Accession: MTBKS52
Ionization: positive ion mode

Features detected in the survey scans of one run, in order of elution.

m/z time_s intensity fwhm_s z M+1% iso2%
630.575 1008 4.8e1 7 - - -
647.610 1008 4.3e1 4 - - -
561.505 1008 3.9e1 8 - - -
674.645 1008 3.8e1 3 - - -
510.478 1008 2.8e1 4 - - -
557.474 1008 2.8e1 3 - - -
547.488 1008 2.6e1 7 - - -
653.562 1008 2.0e1 5 - - -
129.987 1008 1.9e1 5 - - -
452.388 1008 1.8e1 10 - - -
752.718 1008 1.6e1 5 - - -
648.629 1009 5.7e1 8 - - -
552.540 1009 5.3e1 5 - - -
562.520 1009 4.5e1 6 - - -
617.562 1009 4.2e1 16 - - -
587.512 1009 3.7e1 8 - - -
401.292 1009 3.2e1 4 - - -
677.651 1009 2.8e1 5 - - -
696.646 1009 2.8e1 5 - - -
605.415 1009 2.1e1 4 - - -
339.341 1009 1.9e1 8 - - -
261.131 1009 1.5e1 4 - - -
606.579 1009 7.2e1 7 - - -
649.626 1009 4.7e1 11 - - -
111.018 1009 1.8e1 4 - - -
662.633 1010 5.8e1 4 1 69 -
688.652 1010 4.5e1 5 - - -
631.571 1010 4.4e1 8 - - -
626.582 1010 3.4e1 4 - - -
429.303 1010 3.0e1 4 - - -
708.497 1010 2.7e1 6 - - -
380.332 1010 2.1e1 3 - - -
634.601 1010 5.6e1 3 - - -
619.580 1010 5.1e1 9 - - -
666.645 1010 4.8e1 8 - - -
567.537 1010 3.5e1 4 - - -
673.628 1010 3.1e1 5 - - -
750.502 1010 2.8e1 7 - - -
336.309 1010 2.3e1 5 - - -
569.580 1010 1.9e1 4 - - -
605.569 1011 6.3e1 4 - - -
678.660 1011 5.4e1 4 - - -
676.655 1011 4.7e1 6 - - -
512.514 1011 2.6e1 6 - - -
508.475 1011 2.3e1 8 - - -
603.544 1011 5.1e1 14 - - -
676.645 1011 5.0e1 7 - - -
609.595 1011 4.4e1 4 - - -
647.615 1011 4.1e1 9 - - -
589.531 1011 3.8e1 8 - - -
407.314 1011 2.7e1 5 - - -
711.635 1011 2.1e1 3 - - -
484.371 1011 2.0e1 6 - - -
454.380 1011 1.7e1 3 - - -
580.569 1012 6.4e1 3 - - -
576.527 1012 5.0e1 7 - - -
633.594 1012 4.5e1 2 - - -
642.572 1012 4.3e1 6 - - -
700.632 1012 3.5e1 5 - - -
521.464 1012 2.5e1 7 - - -
559.472 1012 2.3e1 7 - - -
250.174 1012 1.9e1 4 - - -
526.522 1012 3.9e1 3 - - -
563.506 1012 3.6e1 8 - - -
613.522 1012 2.9e1 4 - - -
539.530 1012 2.7e1 6 - - -
313.232 1012 2.5e1 5 - - -
538.514 1013 4.8e1 8 - - -
588.541 1013 4.5e1 6 - - -
721.556 1013 3.4e1 6 - - -
663.460 1013 3.2e1 12 - - -
744.690 1013 2.8e1 4 - - -
506.455 1013 2.5e1 10 - - -
552.530 1013 5.0e1 7 - - -
536.497 1013 4.8e1 8 - - -
599.516 1013 4.0e1 4 - - -
698.621 1013 3.5e1 6 - - -
575.513 1013 2.8e1 5 - - -
633.585 1014 5.3e1 4 - - -
657.593 1014 3.4e1 4 - - -
751.521 1014 3.0e1 4 - - -
520.470 1014 3.0e1 4 - - -
605.388 1014 2.5e1 4 - - -
597.482 1014 2.3e1 5 - - -
650.640 1014 6.5e1 6 - - -
596.604 1014 5.7e1 10 - - -
616.579 1014 5.1e1 4 - - -
628.556 1014 4.3e1 2 - - -
618.584 1015 6.4e1 9 - - -
577.526 1015 4.1e1 15 - - -
665.665 1015 3.7e1 4 - - -
563.526 1015 3.7e1 4 - - -
575.501 1015 3.7e1 4 - - -
659.604 1015 3.7e1 4 - - -
574.515 1015 3.4e1 4 - - -
556.558 1015 2.4e1 5 - - -
496.475 1015 2.0e1 4 - - -
103.952 1015 1.7e1 3 - - -
661.614 1015 4.5e1 9 - - -
668.592 1015 3.5e1 6 - - -
601.536 1015 3.3e1 7 - - -
341.266 1015 1.9e1 5 - - -
620.598 1016 7.5e1 31 - - -
649.620 1016 4.4e1 2 - - -
551.506 1016 3.9e1 4 - - -
689.660 1016 3.3e1 8 - - -
572.494 1016 3.3e1 7 - - -
512.504 1016 3.3e1 5 - - -
585.484 1016 2.5e1 4 - - -
580.565 1016 6.7e1 4 - - -
658.610 1016 4.5e1 5 - - -
609.604 1016 4.5e1 5 - - -
655.562 1016 3.1e1 4 - - -
679.670 1016 3.0e1 5 - - -
658.602 1017 4.8e1 5 - - -
182.188 1017 4.5e1 9 - - -
663.639 1017 3.0e1 4 - - -
429.311 1017 2.5e1 5 - - -
484.381 1017 2.4e1 5 - - -
555.559 1017 1.9e1 10 - - -
552.539 1017 5.5e1 5 - - -
652.655 1017 4.8e1 12 - - -
535.488 1017 3.3e1 5 - - -
414.277 1017 3.2e1 4 - - -
751.519 1017 2.9e1 8 - - -
550.182 1017 2.3e1 5 - - -
129.989 1017 1.9e1 7 - - -
527.529 1017 1.5e1 4 - - -
593.562 1018 6.0e1 11 - - -
660.618 1018 5.7e1 8 - - -
676.643 1018 4.7e1 4 - - -
601.522 1018 3.6e1 4 - - -
537.504 1018 3.3e1 8 - - -
560.492 1018 3.2e1 7 - - -
380.325 1018 2.5e1 3 - - -
606.577 1018 7.5e1 3 - - -
619.575 1018 4.8e1 7 - - -
631.578 1018 4.6e1 9 - - -
549.497 1018 3.4e1 11 - - -
641.578 1018 3.3e1 3 - - -
519.452 1018 2.8e1 4 - - -
627.553 1018 2.8e1 3 - - -
705.667 1018 2.6e1 7 - - -
539.151 1018 2.1e1 5 - - -
622.605 1019 7.5e1 4 - - -
646.600 1019 5.4e1 4 - - -
605.566 1019 4.7e1 6 - - -
724.677 1019 2.6e1 4 - - -
662.643 1019 6.7e1 8 - - -
591.541 1019 5.4e1 5 - - -
567.545 1019 4.5e1 12 - - -
672.612 1019 4.4e1 4 - - -
561.488 1019 3.6e1 7 - - -
146.977 1019 3.4e1 4 - - -
553.527 1019 3.0e1 10 - - -
102.090 1019 1.9e1 4 - - -
636.625 1020 6.7e1 8 - - -
624.614 1020 6.6e1 7 - - -
582.579 1020 6.0e1 5 - - -
659.612 1020 4.3e1 3 - - -
567.555 1020 3.9e1 7 - - -
551.523 1020 3.8e1 6 - - -
643.574 1020 3.6e1 7 - - -
103.954 1020 2.3e1 5 - - -
612.632 1020 2.2e1 3 - - -
646.611 1020 6.0e1 5 - - -
607.577 1020 5.9e1 17 - - -
638.635 1020 5.5e1 6 - - -
593.573 1020 4.7e1 4 - - -
617.563 1020 4.7e1 7 - - -
616.569 1020 4.6e1 5 - - -
579.540 1020 4.1e1 5 - - -
599.517 1020 3.6e1 5 - - -
510.488 1020 3.6e1 8 - - -
765.482 1020 2.6e1 6 - - -
580.562 1021 6.8e1 5 - - -
634.609 1021 6.6e1 8 - - -
636.636 1021 6.2e1 7 - - -
566.548 1021 5.9e1 8 - - -
688.651 1021 5.1e1 6 - - -
535.470 1021 3.3e1 6 - - -
539.504 1021 3.1e1 5 - - -
355.275 1021 2.3e1 3 - - -
484.386 1021 1.9e1 3 - - -
509.480 1021 1.8e1 3 - - -
261.126 1021 1.7e1 4 - - -
610.613 1021 7.0e1 4 - - -
566.559 1021 6.0e1 5 - - -
526.519 1021 3.5e1 5 - - -
644.608 1022 3.8e1 3 - - -
663.486 1022 3.5e1 4 - - -
534.492 1022 3.4e1 8 - - -
193.155 1022 4.6e1 5 - - -
951.555 1022 2.4e1 3 - - -
221.177 1022 2.2e1 3 - - -
366.327 1022 2.0e1 5 - - -
374.301 1023 7.5e1 4 - - -
284.182 1023 6.3e1 3 - - -
268.262 1023 5.9e1 3 - - -
339.644 1023 4.5e1 3 - - -
